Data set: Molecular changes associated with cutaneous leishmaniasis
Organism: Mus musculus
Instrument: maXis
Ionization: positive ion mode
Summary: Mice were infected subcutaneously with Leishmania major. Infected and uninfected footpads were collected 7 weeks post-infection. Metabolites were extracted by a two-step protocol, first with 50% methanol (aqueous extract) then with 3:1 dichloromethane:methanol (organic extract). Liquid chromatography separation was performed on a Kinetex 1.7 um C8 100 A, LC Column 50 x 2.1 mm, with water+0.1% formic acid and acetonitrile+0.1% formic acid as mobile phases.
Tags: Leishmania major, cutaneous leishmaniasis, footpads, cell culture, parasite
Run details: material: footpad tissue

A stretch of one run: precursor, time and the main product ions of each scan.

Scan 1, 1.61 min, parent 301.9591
mass/charge = 79.0219 80.0208 84.9591 87.1005 96.0447 118.9262 119.0034 120.0809 120.9402 121.9509 122.9398 131.0149 134.9238 134.9581 136.0797 136.9544 137.0168 139.0853 139.9256 140.9570 147.0409 150.9490 152.9678 153.9393 153.9697 155.0240 163.1066 163.9768 164.9281 168.9660 172.9513 180.9767 204.9763 222.9709 223.9414 269.8312
abundance = 59 11 57 11 13 39 12 26 35 11 10 11 26 100 13 10 22 15 14 12 12 57 58 17 10 11 11 11 16 41 12 11 13 27 21 11

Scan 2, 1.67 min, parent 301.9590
mass/charge = 79.0255 81.0534 82.9554 84.9574 87.9064 95.0611 98.9744 107.0512 114.1057 116.0739 118.9243 120.0831 120.9788 122.9143 132.9422 134.9566 135.0050 135.9260 136.9323 136.9390 138.9489 139.9430 146.0646 150.9549 151.9607 152.9699 153.0445 162.9720 164.9344 168.9605 198.9944 215.9660 223.0048 223.9360 258.1620 298.8806
abundance = 16 13 14 39 21 15 13 11 15 15 26 18 13 14 11 65 14 31 11 14 12 13 13 100 14 29 11 23 15 22 11 13 14 22 15 12

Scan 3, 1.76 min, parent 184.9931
mass/charge = 77.9969 78.0141 83.0507 88.9676 90.9472 105.9804 108.9583 114.9876 115.9790 116.9115 118.0632 119.9342 123.9903 124.8920 124.9935 126.9666 127.9745 132.0819 132.9238 134.9176 134.9750 135.9252 143.0726 149.9404 150.9560 152.9317 153.9413 153.9622 154.9367 155.9511 160.9683 164.9683 167.9572 168.9592 170.9410 174.0439
abundance = 9 19 11 8 10 11 13 21 17 14 7 8 80 9 21 10 13 9 10 100 9 22 9 29 24 37 18 14 9 10 9 10 19 21 10 13

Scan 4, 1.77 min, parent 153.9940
mass/charge = 78.0141 79.0218 101.0159 107.9494 109.0584 110.0170 135.0039 135.0819 137.0419 137.9252 141.0136 141.0533
abundance = 9 100 24 6 11 7 8 7 6 10 9 10

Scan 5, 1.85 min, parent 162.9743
mass/charge = 79.0220 81.0439 84.9590 85.0588 89.9378 91.0522 107.0343 116.9763 120.9813 121.1008 134.9450 138.9875 146.9993 152.9886 162.9740
abundance = 47 7 100 54 7 8 3 7 19 8 7 12 6 7 9

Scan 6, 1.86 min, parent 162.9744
mass/charge = 79.0214 84.9597 85.0306 85.0592 102.9703 116.9634 136.9613
abundance = 47 100 11 67 5 15 13

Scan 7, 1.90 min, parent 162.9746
mass/charge = 79.0221 84.9340 84.9597 85.0274 85.0578 90.9472 102.9571 107.9446 134.9752 137.0143
abundance = 67 5 100 9 11 13 12 12 8 8

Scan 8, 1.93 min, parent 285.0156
mass/charge = 83.0853 90.9466 92.9520 100.9913 102.9677 105.0163 115.0501 116.9630 117.0706 118.0665 118.9648 119.0641 130.9762 132.0818 134.9763 135.9292 144.0827 146.0604 147.0601 152.9786 158.9289 162.9790 170.0637 171.0028 179.9679 188.0703 189.0042 189.0585 189.0759 189.9251 190.9576 205.1007 206.0998 214.9746 225.0219 227.0046
abundance = 12 10 12 36 10 18 21 13 14 96 14 13 13 44 30 14 69 100 18 17 11 15 28 34 13 98 11 11 16 12 11 13 41 11 11 11

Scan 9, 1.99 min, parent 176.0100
mass/charge = 77.0001 79.0219 81.9945 84.9610 86.0050 87.0039 88.0012 88.9513 89.9891 91.0568 95.0095 95.0493 96.0042 100.0800 100.9860 102.9726 104.0132 108.9949 111.0812 115.0087 115.0493 116.0055 117.0033 118.0020 119.0372 119.0501 120.0032 123.8567 125.0087 129.0098 130.0957 134.9233 138.9408 147.9594 148.9569
abundance = 28 7 3 13 60 2 2 2 6 3 100 3 2 3 2 6 33 4 3 3 2 35 5 3 2 4 5 2 18 2 2 2 2 2 2

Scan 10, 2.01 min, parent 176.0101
mass/charge = 76.9989 77.9863 84.0139 84.9598 86.0044 86.9970 93.9168 95.0093 96.0074 97.0029 98.0210 101.0045 104.0150 107.0031 114.1123 114.9467 116.0060 116.9883 117.0346 117.9997 120.9905 125.0130 133.0349 146.0065 155.0869
abundance = 35 2 2 15 47 3 3 100 7 3 3 5 19 4 3 2 35 3 3 7 3 11 3 3 3

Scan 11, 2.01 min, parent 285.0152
mass/charge = 79.0265 83.0607 84.9623 88.9851 91.0542 97.0063 102.9679 110.9599 110.9729 115.0526 117.0568 118.0664 119.0022 121.9526 132.0825 132.9711 134.9779 136.9768 138.0535 143.0708 144.0799 146.0610 152.9903 155.9471 157.0104 159.1041 170.0673 181.9554 188.0730 196.9373 201.9423 203.1051 205.0961 211.0163 225.0121 240.9183
abundance = 13 16 16 17 11 11 11 12 12 11 21 100 24 13 10 11 35 12 13 15 26 38 14 11 16 14 12 11 50 10 11 12 13 13 13 12

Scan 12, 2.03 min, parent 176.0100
mass/charge = 76.9994 78.0014 79.0224 82.9126 84.9600 86.0039 87.0007 95.0095 95.0566 97.0058 104.0134 106.9999 108.0951 108.9969 110.0943 116.0059 116.0621 116.9999 118.0002 120.9595 122.0234 125.0108 132.0806 146.0087
abundance = 19 3 6 2 11 60 5 100 2 6 22 13 3 3 2 39 2 6 6 2 2 15 2 2

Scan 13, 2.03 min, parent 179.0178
mass/charge = 76.9984 79.0217 83.0757 86.9977 88.0154 88.9899 90.9472 91.0559 95.0135 95.9764 97.0187 98.0274 101.0038 101.9813 102.9279 117.0058 118.0018 118.9174 118.9975 119.0172 120.9390 134.9622 138.9520 162.9691 169.9306
abundance = 30 12 10 15 12 15 13 33 8 7 5 16 100 16 11 16 15 13 15 19 10 12 11 9 12

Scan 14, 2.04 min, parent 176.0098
mass/charge = 76.9988 77.9924 81.9953 84.9609 86.0045 86.0914 86.1179 86.9929 87.0080 95.0095 95.1252 96.0069 97.9981 99.9947 100.0784 104.0146 108.0091 108.9564 108.9938 112.0122 113.9589 115.0506 116.0063 118.0009 123.9532 125.0120 127.0069 146.0116 146.9969
abundance = 18 5 3 14 36 3 3 2 4 100 2 4 4 3 3 19 2 2 2 3 2 2 31 4 3 20 3 5 2

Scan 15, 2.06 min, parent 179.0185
mass/charge = 77.0595 78.9977 79.0203 84.9605 86.0070 87.0020 88.0023 90.9466 91.0537 95.9935 97.0049 99.9891 100.0745 100.9470 101.0035 102.9333 105.0407 107.9530 117.0117 118.0022 119.0122 119.0482 120.0014 120.0786 120.9422 123.0536 125.9710 128.9909 134.0050 134.9174 134.9547 150.9499 152.9654 154.9480 159.0052 164.9319
abundance = 7 22 29 20 9 8 10 19 65 11 7 10 21 16 100 8 14 9 13 18 12 9 10 9 10 9 13 10 9 9 30 17 7 11 10 10

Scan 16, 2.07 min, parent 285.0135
mass/charge = 83.0479 84.0453 84.0777 84.9612 91.0506 95.0595 97.0104 100.9925 105.0694 114.9525 115.0547 116.9609 117.0595 118.0648 119.0020 119.0682 124.0536 134.9777 136.9735 138.9759 142.0640 143.0787 144.0797 146.0615 152.9888 153.0662 156.0919 157.0087 164.9714 164.9885 185.9642 189.0780 196.9264 196.9601 214.9368 216.0932
abundance = 17 18 11 14 11 14 15 36 17 12 16 25 12 53 15 19 11 100 16 18 16 14 34 43 41 11 15 12 10 13 13 23 23 16 30 12

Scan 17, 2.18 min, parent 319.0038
mass/charge = 74.9324 84.9601 100.9915 102.9694 108.9342 112.9590 113.0692 116.9728 117.0583 124.0881 125.9632 134.9530 136.0542 136.9213 136.9756 141.0188 145.9603 149.0120 151.0174 152.9418 152.9913 154.9379 157.0130 162.9772 164.9699 178.9536 180.9856 183.1164 227.1121 229.1426 230.9029 240.9826 275.0855 284.9581 287.8180 317.1854
abundance = 5 100 4 17 8 5 6 5 4 5 4 13 6 4 5 5 6 14 6 6 7 9 8 43 6 7 27 5 5 4 5 5 7 5 5 5

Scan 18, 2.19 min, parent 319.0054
mass/charge = 84.9602 86.0967 86.9647 95.0074 98.0241 102.9722 110.0729 116.9477 120.0122 131.0039 133.9704 134.0409 135.0305 136.9295 145.9907 146.0632 147.9945 152.9856 162.9722 163.9749 167.8927 167.9550 168.9488 175.1185 180.9825 186.9251 188.9224 189.1207 196.9575 203.0200 219.0544 241.0672 257.0789 262.9693 263.8902 284.0579
abundance = 100 4 4 3 3 16 8 4 3 3 3 3 4 7 2 3 3 6 6 7 4 7 4 3 21 3 4 4 3 3 3 3 3 3 3 4

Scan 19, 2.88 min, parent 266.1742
mass/charge = 83.0840 84.0776 92.0608 93.0691 97.0605 97.0959 105.0695 107.0468 107.0850 110.0947 119.0837 120.0461 120.9251 123.1172 129.0726 148.0727 151.1264 158.9553 162.1270 170.1129 172.9984 177.0792 179.0710 179.1413 182.0187 190.9755 196.9969 219.1987 221.1942 233.1739 253.1272
abundance = 59 49 80 90 75 37 63 37 100 71 67 53 55 67 61 49 63 61 29 73 37 33 27 57 57 94 37 75 67 27 47

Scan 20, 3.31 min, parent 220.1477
mass/charge = 79.0597 81.0692 83.0838 91.0531 95.0132 95.0885 98.1106 98.9740 100.0727 100.1145 105.0678 107.0834 108.0578 110.0964 123.1142 128.1073 132.0819 134.1010 135.0393 149.0295 149.1370 151.1070 154.9421 167.1396 176.0048 196.0972 201.1118 220.1466
abundance = 14 14 12 11 14 16 20 14 20 13 13 13 10 14 14 9 14 13 19 16 16 16 13 16 15 14 18 100

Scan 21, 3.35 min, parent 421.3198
mass/charge = 125.0705 126.0537 208.1436 209.1283 210.1146 218.1290 275.1762 292.2008 293.1858 302.1879 358.2503 376.2585 377.2593 394.2705 421.3187
abundance = 5 3 7 13 3 7 6 14 8 13 2 100 18 4 8

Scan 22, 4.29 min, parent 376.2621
mass/charge = 82.0507 91.0548 93.0697 97.0695 106.9855 109.0667 125.0713 126.0611 131.0012 154.9675 165.0624 184.0725 191.1216 192.0893 200.9667 208.1514 209.1277 218.1328 219.1142 230.9028 268.9955 274.1924 274.8953 276.2028 284.8540 292.1612 292.2027 293.1956 294.1915 300.1029 301.3596 302.1855 323.1633 344.2275 374.2493 376.2609
abundance = 4 7 10 7 5 4 8 5 7 6 5 11 6 4 6 8 20 11 8 4 6 4 5 4 5 5 33 8 5 5 5 17 5 7 7 100

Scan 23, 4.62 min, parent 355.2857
mass/charge = 79.0216 80.0572 81.0700 91.0530 93.0697 94.8785 95.0860 104.0475 105.0443 107.0834 110.1072 126.0104 127.0069 133.1052 137.1287 139.0136 148.0904 148.1232 149.0682 163.0053 163.1471 172.0177 184.0792 196.1215 198.0538 209.1106 230.1374 234.8513 245.2284 254.1415 272.1598 280.2555 301.2856 336.3255 345.0277 353.2253
abundance = 100 20 21 13 9 7 32 8 8 10 7 12 12 7 9 8 10 10 11 7 11 10 13 14 7 11 16 16 21 9 10 11 13 9 8 8

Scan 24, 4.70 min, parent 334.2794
mass/charge = 79.0209 81.0095 81.0688 82.0583 88.0754 92.0571 95.0842 102.0915 106.0878 116.1063 116.9837 134.9926 140.9812 141.9872 145.1007 146.9991 152.9837 157.1044 159.9805 168.9930 182.1546 184.0754 185.9437 189.1153 208.9287 211.0052 214.8622 231.8859 256.2636 257.2677 258.9713 309.8597 317.2830 332.2176
abundance = 100 4 4 2 9 3 3 28 4 3 8 2 3 2 3 3 3 4 4 4 3 3 4 4 3 3 4 3 82 2 2 4 4 4

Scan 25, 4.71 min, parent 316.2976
mass/charge = 81.0704 83.0864 88.0764 89.0823 91.0562 95.0841 102.0922 114.0934 117.0730 127.9999 137.1046 148.9906 172.1700 175.1281 179.1423 226.8758 237.2317 256.1855 256.2645 257.2664
abundance = 10 3 11 3 3 3 8 2 3 2 2 2 3 3 2 2 3 3 100 9

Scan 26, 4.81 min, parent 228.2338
mass/charge = 74.9385 74.9517 84.0829 94.9549 115.9684 125.9744 129.9910 132.9816 133.9817 228.2299
abundance = 15 7 15 9 6 12 8 4 10 100

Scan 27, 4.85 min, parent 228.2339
mass/charge = 84.0811 92.9534 97.0288 115.9626 118.9665 119.9726 123.1170 146.9825 148.0890 149.0732 149.9485 154.9648 156.9928 164.9658 166.9462 170.1292 174.0520 177.1632 185.1122 216.9007 228.2351
abundance = 15 3 8 11 10 6 6 7 10 3 6 8 4 6 5 5 5 3 6 7 100

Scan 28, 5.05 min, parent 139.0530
mass/charge = 79.0207 81.0170 93.0408 98.0989 115.9639 126.9695
abundance = 100 23 9 14 11 45

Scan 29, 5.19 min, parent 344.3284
mass/charge = 74.9428 75.0195 79.0553 81.0712 83.0468 92.0572 93.0719 95.0744 97.0671 102.0901 109.1021 116.9901 123.0792 135.1183 137.0999 153.0184 156.0950 157.0080 221.2334 247.2096 248.9688 256.0068 257.1318 265.2594 269.8959 280.2718 282.2808 283.2938 284.2986 285.2951 286.3044 324.3319 342.2701
abundance = 5 3 4 3 4 3 4 4 5 5 6 7 3 4 5 6 5 5 3 3 6 3 3 4 5 6 5 3 100 20 4 12 3

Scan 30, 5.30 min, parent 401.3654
mass/charge = 81.0683 84.0813 95.0857 107.0855 109.1002 115.9643 117.0685 123.0579 133.1004 136.9330 153.9976 159.1185 166.0611 172.1224 173.1060 176.1138 182.1083 184.0723 185.1311 196.1706 221.2242 227.1206 239.2397 251.0022 261.1881 283.8577 285.1246 329.7227 372.2538 383.3216 399.3055
abundance = 18 14 23 13 100 10 15 8 11 12 8 11 8 13 12 9 15 8 10 10 12 10 11 11 11 10 13 12 4 10 6

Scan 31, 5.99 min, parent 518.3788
mass/charge = 81.0693 87.0433 91.0543 95.0875 98.9879 105.0695 112.1403 123.1165 124.9885 133.1011 147.1146 148.9766 155.9716 167.0303 173.0376 184.0758 187.0651 213.0106 249.0033 249.0681 250.0752 263.2445 305.1307 306.1256 336.2679 337.2769 358.1095 361.1954 362.1361 362.2003 363.1930 413.0671 417.2568 418.2588 473.3175 474.3276
abundance = 4 4 5 4 4 6 4 6 5 6 10 4 3 3 23 6 5 3 3 94 10 4 72 10 5 4 4 100 4 29 7 4 37 10 32 8

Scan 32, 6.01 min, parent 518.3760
mass/charge = 83.0606 88.0410 91.0541 105.0472 105.0716 107.0833 119.0825 123.0456 128.9845 132.0905 142.0542 144.9982 145.1001 147.1203 148.0768 148.9350 152.0381 161.0107 166.9876 172.9201 173.0343 184.0750 223.1112 249.0664 249.7252 250.0733 257.0439 305.1319 306.1337 312.1238 361.1940 362.1953 417.2581 418.2569 473.3187 474.3185
abundance = 4 4 7 5 9 4 4 5 4 4 4 4 4 7 4 4 5 4 4 4 6 5 4 98 4 11 4 100 12 5 77 18 60 17 26 5

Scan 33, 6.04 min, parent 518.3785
mass/charge = 79.0592 81.0702 86.0995 91.0519 105.0696 107.0833 140.9942 147.1170 173.0343 175.1473 176.0402 180.9825 184.0804 185.9584 197.0041 198.9876 201.9670 202.9608 211.0849 213.9613 215.9812 240.8813 249.0662 257.9512 305.1294 306.1299 361.1921 362.1994 387.1458 399.9247 417.1945 417.2534 418.2620 473.2675 473.3193 474.3146
abundance = 13 9 14 7 15 8 8 34 26 8 8 13 8 10 8 8 10 7 7 9 7 8 87 12 100 24 51 17 8 8 7 48 8 7 29 10

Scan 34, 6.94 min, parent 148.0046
mass/charge = 81.0596 84.0426 95.0496 107.0602 123.9651 133.9545 135.9744
abundance = 11 18 5 19 100 7 6
